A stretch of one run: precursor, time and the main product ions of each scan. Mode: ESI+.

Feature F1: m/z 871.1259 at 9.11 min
mz:593.2754 | int:100.0; mz:871.1240 | int:88.2; mz:533.2537 | int:59.3; mz:592.2673 | int:44.9; mz:594.2771 | int:38.2; mz:534.2565 | int:24.3; mz:505.3373 | int:19.1; mz:679.4608 | int:18.4; mz:117.0896 | int:17.9; mz:621.4193 | int:17.1

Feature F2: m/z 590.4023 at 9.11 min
mz:590.3998 | int:100.0; mz:587.5494 | int:38.4; mz:588.5508 | int:20.9; mz:186.1245 | int:9.3; mz:505.3383 | int:6.5; mz:247.8328 | int:6.4; mz:267.1810 | int:4.8; mz:81.0312 | int:4.7; mz:447.2921 | int:4.7; mz:117.0901 | int:4.6

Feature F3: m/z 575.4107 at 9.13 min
mz:117.0905 | int:100.0; mz:175.1330 | int:57.1; mz:186.1228 | int:51.4; mz:137.1061 | int:49.2; mz:108.0845 | int:48.8; mz:195.8046 | int:31.0; mz:166.1302 | int:30.6; mz:233.1746 | int:30.3; mz:215.1449 | int:29.7; mz:115.0751 | int:29.4

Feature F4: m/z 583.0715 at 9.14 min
mz:81.0301 | int:100.0; mz:117.0902 | int:97.9; mz:389.2476 | int:97.6; mz:273.1880 | int:88.1; mz:447.2914 | int:86.0; mz:186.1257 | int:79.9; mz:267.1768 | int:68.7; mz:247.8294 | int:66.0; mz:244.1657 | int:64.3; mz:505.3352 | int:64.0

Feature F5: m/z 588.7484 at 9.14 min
mz:81.0310 | int:100.0; mz:117.0903 | int:93.0; mz:563.3674 | int:81.5; mz:233.1739 | int:74.4; mz:186.1253 | int:73.1; mz:215.1431 | int:67.0; mz:247.8291 | int:64.3; mz:389.2435 | int:62.2; mz:447.2953 | int:59.9; mz:175.1308 | int:51.5

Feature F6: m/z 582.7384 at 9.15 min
mz:117.0906 | int:100.0; mz:247.8315 | int:77.0; mz:186.1231 | int:69.7; mz:447.2982 | int:65.2; mz:81.0315 | int:61.3; mz:215.1447 | int:56.2; mz:273.1853 | int:56.2; mz:175.1320 | int:55.1; mz:438.2858 | int:52.0; mz:267.1767 | int:51.3

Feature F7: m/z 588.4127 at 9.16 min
mz:267.1721 | int:100.0; mz:389.2578 | int:84.9; mz:505.3291 | int:77.6; mz:447.2957 | int:62.2; mz:186.1269 | int:58.7; mz:305.8729 | int:54.8; mz:248.1672 | int:49.8; mz:331.2146 | int:49.8; mz:99.0817 | int:48.3; mz:117.0922 | int:40.2

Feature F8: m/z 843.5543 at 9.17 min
mz:843.5598 | int:100.0; mz:841.5835 | int:46.2; mz:841.0803 | int:30.4; mz:87.0440 | int:17.8; mz:821.0503 | int:5.5; mz:229.1419 | int:4.8; mz:820.5502 | int:4.7; mz:841.9085 | int:4.6; mz:821.5534 | int:4.2; mz:841.2385 | int:4.1

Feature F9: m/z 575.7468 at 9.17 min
mz:117.0904 | int:100.0; mz:108.0851 | int:95.4; mz:215.1493 | int:70.9; mz:81.0309 | int:62.6; mz:115.0747 | int:54.0; mz:175.1324 | int:52.4; mz:166.1264 | int:51.5; mz:233.1754 | int:48.2; mz:101.0960 | int:45.3; mz:195.1494 | int:40.3

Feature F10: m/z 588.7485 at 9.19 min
mz:267.1747 | int:100.0; mz:81.0310 | int:81.1; mz:186.1252 | int:80.6; mz:247.8347 | int:77.0; mz:447.2940 | int:69.9; mz:389.2546 | int:66.3; mz:117.0914 | int:60.2; mz:286.8626 | int:59.2; mz:175.1350 | int:56.1; mz:505.3276 | int:46.9

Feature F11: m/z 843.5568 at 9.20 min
mz:843.5585 | int:100.0; mz:841.5825 | int:40.5; mz:841.0815 | int:27.8; mz:87.0431 | int:12.7; mz:841.9186 | int:10.6; mz:820.5440 | int:5.5; mz:821.0599 | int:4.7; mz:839.6042 | int:3.8; mz:840.2623 | int:3.3; mz:840.8933 | int:3.2

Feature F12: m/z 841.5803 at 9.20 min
mz:841.5828 | int:100.0; mz:87.0435 | int:50.1; mz:821.5598 | int:20.6; mz:838.6053 | int:19.8; mz:821.0575 | int:17.6; mz:820.5528 | int:17.2; mz:839.5922 | int:13.4; mz:839.9260 | int:10.0; mz:81.0311 | int:9.8; mz:99.0803 | int:9.3

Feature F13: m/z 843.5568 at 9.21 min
mz:843.5594 | int:100.0; mz:841.5812 | int:35.9; mz:841.0810 | int:31.6; mz:87.0443 | int:11.3; mz:841.9147 | int:6.0; mz:841.2317 | int:6.0; mz:821.0615 | int:5.6; mz:203.1258 | int:4.6; mz:820.5551 | int:4.5; mz:840.9088 | int:3.4

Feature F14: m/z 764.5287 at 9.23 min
mz:764.5272 | int:100.0; mz:762.5331 | int:21.7; mz:762.8752 | int:21.5; mz:763.0183 | int:9.9; mz:99.0809 | int:5.8; mz:117.0906 | int:5.8; mz:175.1348 | int:4.8; mz:233.1748 | int:4.4; mz:157.1211 | int:4.4; mz:467.3112 | int:4.3

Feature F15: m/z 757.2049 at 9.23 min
mz:175.1331 | int:100.0; mz:117.0898 | int:85.8; mz:438.2908 | int:79.3; mz:554.3703 | int:72.7; mz:447.2922 | int:68.1; mz:99.0800 | int:64.7; mz:737.4935 | int:63.7; mz:467.3120 | int:62.2; mz:233.1739 | int:62.0; mz:325.2189 | int:61.8

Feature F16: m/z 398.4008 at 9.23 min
mz:398.4044 | int:100.0; mz:396.3752 | int:65.3; mz:299.1612 | int:25.4; mz:199.0641 | int:23.7; mz:179.0035 | int:19.7; mz:81.0689 | int:19.1; mz:139.1115 | int:19.1; mz:300.1203 | int:18.5; mz:308.2943 | int:18.5; mz:85.0947 | int:17.3

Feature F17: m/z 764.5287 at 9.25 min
mz:764.5296 | int:100.0; mz:762.5157 | int:30.2; mz:763.0138 | int:21.6; mz:762.8733 | int:13.6; mz:467.3098 | int:8.4; mz:99.0795 | int:8.4; mz:157.1243 | int:7.6; mz:409.2687 | int:7.1; mz:117.0901 | int:6.9; mz:305.8751 | int:6.6

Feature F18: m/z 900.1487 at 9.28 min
mz:900.1472 | int:100.0; mz:679.4604 | int:21.2; mz:621.4150 | int:20.4; mz:117.0915 | int:19.6; mz:897.6796 | int:17.0; mz:795.5454 | int:16.4; mz:737.5040 | int:14.7; mz:898.1695 | int:14.6; mz:505.3378 | int:12.9; mz:175.1313 | int:11.9

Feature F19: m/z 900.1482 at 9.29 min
mz:900.1488 | int:100.0; mz:505.3332 | int:23.4; mz:679.4574 | int:19.5; mz:563.3795 | int:19.4; mz:447.2937 | int:19.0; mz:737.5093 | int:19.0; mz:117.0909 | int:16.6; mz:795.5429 | int:16.6; mz:853.6009 | int:14.3; mz:898.1777 | int:14.3

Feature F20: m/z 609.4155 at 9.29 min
mz:609.4142 | int:100.0; mz:117.0918 | int:6.2; mz:389.2477 | int:5.6; mz:175.1321 | int:5.5; mz:248.1685 | int:4.6; mz:445.2771 | int:3.7; mz:247.8311 | int:3.5; mz:438.2927 | int:3.5; mz:273.1884 | int:3.4; mz:186.1185 | int:3.4

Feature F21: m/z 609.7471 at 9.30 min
mz:609.7495 | int:100.0; mz:117.0906 | int:12.6; mz:99.0817 | int:5.9; mz:447.2900 | int:5.2; mz:273.1920 | int:5.1; mz:267.1762 | int:4.8; mz:247.8304 | int:4.3; mz:505.3390 | int:3.8; mz:244.1677 | int:3.6; mz:608.0649 | int:3.4

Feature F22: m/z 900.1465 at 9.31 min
mz:900.1469 | int:100.0; mz:621.4213 | int:16.2; mz:897.6666 | int:14.4; mz:117.0908 | int:12.7; mz:737.4980 | int:12.2; mz:898.1715 | int:11.5; mz:679.4628 | int:11.0; mz:505.3374 | int:10.5; mz:389.2534 | int:9.8; mz:563.3752 | int:9.4

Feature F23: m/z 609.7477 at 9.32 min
mz:609.7487 | int:100.0; mz:215.1463 | int:4.1; mz:247.8321 | int:4.1; mz:175.1356 | int:4.0; mz:117.0908 | int:3.5; mz:447.2925 | int:3.4; mz:186.1238 | int:3.2; mz:157.1227 | int:2.9; mz:563.3723 | int:2.8; mz:409.2717 | int:2.7

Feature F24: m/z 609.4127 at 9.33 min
mz:609.4139 | int:100.0; mz:247.8335 | int:5.1; mz:117.0917 | int:4.7; mz:186.1238 | int:4.0; mz:273.1896 | int:3.4; mz:267.1735 | int:3.2; mz:81.0306 | int:3.2; mz:215.1464 | int:2.9; mz:305.8704 | int:2.8; mz:244.1677 | int:2.4

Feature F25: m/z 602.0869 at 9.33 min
mz:117.0907 | int:100.0; mz:81.0305 | int:66.7; mz:447.2921 | int:66.3; mz:389.2493 | int:59.9; mz:599.4012 | int:59.7; mz:247.8277 | int:56.2; mz:505.3374 | int:55.4; mz:244.1646 | int:50.2; mz:115.0744 | int:47.9; mz:273.1872 | int:46.5

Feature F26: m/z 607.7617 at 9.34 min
mz:267.1766 | int:100.0; mz:215.1439 | int:87.9; mz:409.2662 | int:83.4; mz:186.1241 | int:64.7; mz:563.3767 | int:61.7; mz:117.0910 | int:57.0; mz:247.8313 | int:51.8; mz:447.2945 | int:51.0; mz:325.2151 | int:45.7; mz:331.2208 | int:45.5

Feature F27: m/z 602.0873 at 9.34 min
mz:117.0909 | int:100.0; mz:247.8294 | int:94.5; mz:186.1240 | int:85.0; mz:409.2693 | int:78.7; mz:244.1677 | int:74.1; mz:273.1887 | int:68.5; mz:175.1313 | int:67.8; mz:447.2965 | int:67.7; mz:99.0796 | int:66.3; mz:81.0314 | int:66.1

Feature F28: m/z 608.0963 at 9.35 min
mz:267.1764 | int:100.0; mz:563.3785 | int:88.0; mz:186.1257 | int:84.9; mz:389.2535 | int:81.8; mz:505.3328 | int:80.8; mz:447.2947 | int:78.7; mz:81.0298 | int:69.8; mz:305.8731 | int:66.0; mz:99.0805 | int:55.3; mz:215.1467 | int:54.3

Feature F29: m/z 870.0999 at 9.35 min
mz:593.2745 | int:100.0; mz:533.2542 | int:64.5; mz:870.1016 | int:59.4; mz:87.0443 | int:42.5; mz:594.2779 | int:41.1; mz:534.2604 | int:34.8; mz:849.5756 | int:28.6; mz:592.2663 | int:27.6; mz:850.0756 | int:14.6; mz:459.2174 | int:14.2

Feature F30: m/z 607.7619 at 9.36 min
mz:505.3321 | int:100.0; mz:389.2538 | int:97.8; mz:267.1768 | int:95.2; mz:447.2884 | int:91.1; mz:305.8715 | int:76.7; mz:117.0906 | int:72.9; mz:99.0813 | int:71.1; mz:247.8313 | int:62.2; mz:286.8595 | int:60.0; mz:81.0304 | int:58.5

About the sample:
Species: Homo sapiens
Acquired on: maXis
Sample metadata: material: feces
Data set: Danone fermentation study
